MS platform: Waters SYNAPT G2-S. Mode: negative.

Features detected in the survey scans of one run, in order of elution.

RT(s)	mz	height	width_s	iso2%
32	226.960	3.2e3	3	-
33	162.834	8.9e3	4	-
33	160.837	8.7e3	5	-
33	408.925	3.2e3	4	-
34	254.892	4.1e3	4	-
34	252.895	3.7e3	5	-
35	148.945	1.6e4	6	51
35	289.941	1.0e4	5	31
35	490.882	8.9e3	4	90
35	532.863	7.4e3	4	45
35	376.902	7.0e3	4	-
35	418.884	6.4e3	4	-
35	392.880	5.8e3	4	-
35	378.899	5.3e3	4	28
35	266.919	5.1e3	5	-
35	234.929	4.1e3	5	-
35	506.859	3.8e3	4	-
35	175.964	3.8e3	5	-
35	520.883	3.4e3	4	-
35	377.902	3.2e3	4	-
36	516.886	2.9e4	4	61
36	387.931	2.9e4	4	-
36	174.951	1.5e4	5	-
36	472.914	1.4e4	4	-
36	614.887	9.7e3	3	-
36	474.913	9.1e3	4	-
36	616.886	8.7e3	4	-
36	630.864	8.6e3	4	77
36	473.915	8.2e3	3	-
36	428.909	6.9e3	4	-
36	427.911	5.2e3	4	-
36	304.906	4.3e3	5	-
36	146.957	3.4e3	5	-
36	198.953	3.3e3	4	-
37	130.979	1.2e4	4	15
37	276.949	1.1e4	4	-
37	216.963	6.8e3	4	38
37	200.968	5.0e3	4	-
37	228.963	4.8e3	4	-
38	136.936	1.4e4	3	-
38	180.907	8.4e3	6	-
44	300.040	2.4e4	6	-
44	179.056	1.0e4	6	-
44	364.908	6.8e3	3	-
44	228.976	5.4e3	4	-
44	386.882	5.1e3	3	-
44	286.935	5.0e3	4	-
44	212.024	4.0e3	10	-
45	480.939	1.3e4	4	-
45	464.964	1.2e4	4	-
45	409.003	6.7e3	4	-
45	496.917	3.7e3	4	-
46	835.291	1.1e4	7	10
46	271.991	1.1e4	6	-
46	359.024	9.7e3	4	-
46	405.030	8.5e3	4	-
46	396.978	6.6e3	4	-
46	130.998	5.6e3	6	-
46	555.119	4.6e3	4	-
46	571.095	4.2e3	5	-
46	343.029	3.4e3	4	-
47	167.001	9.2e3	6	-
47	174.041	5.3e3	6	-
47	325.007	5.1e3	5	-
48	247.046	1.4e4	6	10
48	196.073	1.1e4	5	-
48	257.115	8.7e3	6	-
48	337.078	8.5e3	7	-
48	470.154	6.0e3	6	-
48	876.318	5.9e3	7	-
48	101.024	5.4e3	8	-
48	596.993	5.0e3	4	-
48	428.046	4.9e3	6	-
48	378.105	4.8e3	6	-
48	451.113	4.5e3	9	-
48	229.035	4.4e3	5	-
48	295.062	3.4e3	6	-
48	323.063	3.3e3	5	-
48	612.966	3.1e3	5	-
49	424.051	2.5e4	4	-
49	142.998	1.8e4	5	-
49	187.025	1.7e4	4	-
49	467.094	1.7e4	5	-
49	125.024	1.5e4	4	-
49	168.014	1.3e4	4	-
49	145.014	1.2e4	8	-
49	208.029	1.1e4	5	-
49	194.997	9.9e3	6	-
49	211.028	8.8e3	6	-
49	145.061	8.6e3	5	-
49	223.040	8.0e3	4	-
49	251.002	6.8e3	4	-
49	169.062	6.2e3	6	-
49	259.131	6.1e3	5	-
49	127.051	6.0e3	5	-
49	125.071	5.1e3	5	-
49	255.017	4.4e3	6	-
49	143.034	4.1e3	4	-
49	136.991	3.9e3	5	-
49	227.022	3.8e3	9	-
